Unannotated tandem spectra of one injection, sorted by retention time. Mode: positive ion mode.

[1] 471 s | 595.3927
top, over 50%: [317.1783]
high, 20 to 50%: [318.1836 335.1878]
mid, 5 to 20%: [301.1989 336.1917]
low, up to 5%: [319.1836 358.2000 595.3990]

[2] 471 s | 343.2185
top, over 50%: [304.2603]
high, 20 to 50%: [305.2637 343.2234]
mid, 5 to 20%: [341.1535 341.1863]
low, up to 5%: [160.9908 196.8412 221.1565 244.2053 286.1248 295.1461 301.1978 303.1818 304.0419 304.2154 304.3177 309.1790 319.1803 323.1610 326.2094 339.2022 341.2654]

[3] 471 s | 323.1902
top, over 50%: [323.1948]
mid, 5 to 20%: [95.0482 320.2492]
low, up to 5%: [95.0618 109.1001 151.0333 161.0972 174.9961 175.1515 188.1081 210.1244 232.1746 250.1607 272.1862 275.2006 280.2407 302.2405 305.1437 310.2234 321.1685 321.2325 321.2610]

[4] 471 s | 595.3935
top, over 50%: [317.1783 335.1898]
high, 20 to 50%: [318.1817]
mid, 5 to 20%: [319.1813 336.1940]
low, up to 5%: [301.2032 323.1984 358.2061 430.2346]

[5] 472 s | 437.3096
top, over 50%: [317.1774 335.1913]
high, 20 to 50%: [279.2314 318.1843]
mid, 5 to 20%: [95.0870 107.0825 123.1177 137.1350 151.1465 153.0974 209.1533 223.1700 261.2126 262.2275 280.2368 319.1848 320.1952 321.1676 323.1942 336.2024 358.2085 361.7393]

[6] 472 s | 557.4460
top, over 50%: [279.2308]
high, 20 to 50%: [280.2383]
mid, 5 to 20%: [95.0878 109.0973 123.1176 124.1180 165.1286 165.1599 173.1329 181.1231 195.1353 198.1535 209.1533 223.1695 233.2312 261.2160 262.2237 333.1519 513.3539 536.5367 539.4357 555.2758]

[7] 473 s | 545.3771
top, over 50%: [317.1789 335.1908]
mid, 5 to 20%: [131.0875 137.0585 138.9993 150.1251 187.1079 209.1538 211.2174 264.1592 279.1230 304.2782 317.2291 317.2929 318.1794 336.1926 372.6710 403.2037 422.3334 473.3587 519.3796 543.1465]

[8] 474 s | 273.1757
top, over 50%: [230.2204]
high, 20 to 50%: [212.2076 229.2140]
mid, 5 to 20%: [96.0231 103.0758 112.1187 131.1058 136.1326 159.0955 167.1553 177.0987 180.0430 191.1757 210.1971 231.2197 245.1031 248.2312 249.2276 251.1571 271.2509 271.2827 271.3225]

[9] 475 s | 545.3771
top, over 50%: [317.1783]
high, 20 to 50%: [318.1838 335.1896]
mid, 5 to 20%: [149.0551 164.9706 169.1225 175.1124 181.0727 211.2036 254.0706 273.1772 274.1863 279.1962 293.1224 303.1954 319.1826 323.7675 336.1936 359.2235 476.3209 542.5125 545.3771]

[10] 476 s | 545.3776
top, over 50%: [317.1793 335.1915]
high, 20 to 50%: [273.1771 318.1862]
mid, 5 to 20%: [183.1004 189.1666 219.0640 235.8074 274.1903 281.1685 282.1940 293.2168 305.1584 309.1751 314.0925 337.2017 408.2431 413.3340 431.3098 543.4341 543.4991 545.3695]

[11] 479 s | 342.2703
top, over 50%: [185.0464 273.1808 304.2599]
high, 20 to 50%: [120.0929 151.1552 159.1133 183.0725 189.1299 194.1278 227.0948 274.1900 283.1395 301.0678 302.9391 303.1831 316.6923 319.1019 320.2121 323.1930 327.2526 339.2581 340.1667]

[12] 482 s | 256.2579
top, over 50%: [119.0938 125.0595 160.0626 165.1693 168.0980 179.7856 185.1329 189.1271 196.0515 204.9369 207.0995 209.1900 212.7690 213.1059 214.2202 219.2424 231.0560 232.9386 233.0784 234.9662 238.1898 247.2751]

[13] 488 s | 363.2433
top, over 50%: [234.1591]
high, 20 to 50%: [235.1631 275.1624]
mid, 5 to 20%: [97.1006 135.0772 137.0535 145.1000 157.1006 233.1509 233.1831 245.1440 247.1692 251.1539 263.1582 274.1567 276.1634 281.2280 317.1801 345.2435 346.2464 361.2100 361.2387]

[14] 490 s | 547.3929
top, over 50%: [293.1773 311.1893]
high, 20 to 50%: [294.1814 329.1978]
mid, 5 to 20%: [204.9861 235.9841 295.1682 312.1942 313.1908 330.1999 334.2003 351.2176 407.2093 419.7553 421.2737 545.3644]
low, up to 5%: [153.0201 173.1082 264.7156 277.1407 310.8444 496.7242]

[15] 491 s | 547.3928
top, over 50%: [293.1806 311.1877]
high, 20 to 50%: [294.1815 312.1913 329.2029]
mid, 5 to 20%: [189.0783 199.1661 230.0956 260.0563 261.1070 293.2357 294.2283 295.2192 299.1957 343.1106 349.2133 355.1935 364.2570 478.3283 509.7072 530.3534 545.3669]

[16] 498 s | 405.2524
top, over 50%: [121.1053 161.0240 173.1344 183.0354 185.0091 235.0586 244.2184 247.1416 262.1826 280.1842 294.2116 296.1436 299.1888 307.2195 311.1863 311.2481 337.2338 341.2259 342.1825 376.7039 402.2881 403.2743]

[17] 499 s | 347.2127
top, over 50%: [192.1111 247.1289 304.2535 345.2401]
high, 20 to 50%: [107.0125 117.0655 137.0605 142.0781 151.0749 177.1301 178.0932 205.1200 207.0974 219.0752 233.1157 273.2018 276.1343 307.1357 315.2376 317.1609 328.2032 334.2469]

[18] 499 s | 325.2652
top, over 50%: [108.0548 163.1128 191.1108 286.3141 323.1986 323.2798]
high, 20 to 50%: [145.1023 151.1067 173.1055 199.0679 294.2217 317.1787]

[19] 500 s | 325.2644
top, over 50%: [135.0775 171.0140 178.9835 182.0535 189.1630 198.1504 204.1744 223.2008 244.9276 247.1786 260.1267 262.2561 277.2131 285.1461 299.1819 303.2097 305.2440 317.1981 323.2767]
high, 20 to 50%: [285.2736 305.0697 323.1991]

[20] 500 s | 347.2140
top, over 50%: [343.1958 345.2422]
high, 20 to 50%: [110.0395 135.0497 149.1263 175.1473 192.1172 200.9846 245.2329 263.2176 270.1046 275.0632 276.2231 281.1773 285.1865 287.2472 301.2205 304.2648 306.2429 311.1807 327.1738 347.2175]

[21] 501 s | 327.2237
top, over 50%: [325.2718]
mid, 5 to 20%: [93.0694 125.0908 131.0854 152.1013 165.0133 167.1114 175.1537 209.0434 209.1844 221.1151 227.1460 253.1565 256.7604 263.1270 281.2205 287.1960 287.2320 300.1859 311.2332 321.1889 325.1630]

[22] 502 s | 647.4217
top, over 50%: [343.1924]
high, 20 to 50%: [344.1964 361.2042 647.4299]
mid, 5 to 20%: [102.0714 108.0069 183.1453 251.1685 263.0947 293.1602 326.2756 345.1840 345.2406 349.2197 360.9893 362.2083 435.2808 476.3664 548.3235 562.3286 645.3766 645.3945]

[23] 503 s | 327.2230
top, over 50%: [325.2700]
mid, 5 to 20%: [99.0774 110.8971 111.0439 131.0003 133.1022 156.0890 161.1373 175.1432 181.0557 192.1861 196.1437 227.2120 237.1714 251.1212 255.2255 281.9119 287.2133 305.2451 306.2508 317.1942 325.2096]

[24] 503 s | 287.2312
top, over 50%: [285.2868]
high, 20 to 50%: [105.0692 129.0735 131.0846 150.1317 158.1748 160.1232 167.0316 171.1136 203.2028 219.1337 220.8518 220.9269 244.2364 259.1324 269.2234 271.1260 285.2224]

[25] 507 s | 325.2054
top, over 50%: [325.2101]
low, up to 5%: [96.9025 133.1071 148.1171 152.1213 184.1761 192.9378 198.8602 199.1775 200.1675 233.1370 246.2255 255.1276 269.1377 277.1042 279.2321 280.3074 305.1681 305.9196 319.3980 323.1971 323.2655]

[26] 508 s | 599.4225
top, over 50%: [319.1933 337.2052]
high, 20 to 50%: [320.1972]
mid, 5 to 20%: [158.9671 260.1432 282.1799 315.2285 318.1771 321.1826 323.1913 325.2115 328.8289 333.1597 335.2031 337.1496 338.2032 355.2229 454.3004 461.1770 597.4195 599.4156 599.4307]

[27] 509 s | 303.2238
top, over 50%: [207.1387 235.1254 299.1835]
high, 20 to 50%: [107.0865 108.0877 127.0845 145.1032 149.1336 151.0453 160.0982 199.1407 205.1996 219.0602 227.0862 227.8277 235.1773 243.2299 253.0998 254.9365 262.7851 283.2069 296.1843]

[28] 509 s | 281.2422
top, over 50%: [245.2264 263.2361]
high, 20 to 50%: [95.0853 97.1020 109.1029 111.1179 113.1026 135.1123 137.1322 139.1105 147.1157 151.1456 161.1295 165.1242 167.1442 175.1482 179.1416 179.1798 228.2326 243.2298 264.2415]
mid, 5 to 20%: [193.1607]

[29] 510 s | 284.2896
top, over 50%: [228.2306 243.2300 282.2769]
high, 20 to 50%: [103.0892 105.0712 121.0991 130.1199 145.1230 163.1645 167.1367 194.1580 197.1844 229.2317 264.2388 268.3174 282.1853]
mid, 5 to 20%: [107.0861 109.1037 125.0928 180.1752 242.1376 249.2914]

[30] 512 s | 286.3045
top, over 50%: [284.2932 286.3086]
mid, 5 to 20%: [220.9332 228.2310 284.2288]
low, up to 5%: [95.0886 107.0841 109.0123 132.9827 139.9834 161.1345 199.1683 223.1468 225.2180 239.1368 243.1517 253.8787 261.2477 265.0576 265.1581 269.2607 281.1934]

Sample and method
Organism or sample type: Cyanobacteria
Mass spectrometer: maXis
Preparation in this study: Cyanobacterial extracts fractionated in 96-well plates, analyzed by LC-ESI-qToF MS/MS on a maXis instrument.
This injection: method: LC-ESI-qToF MS/MS, maXis
Data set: Cyanobacteria
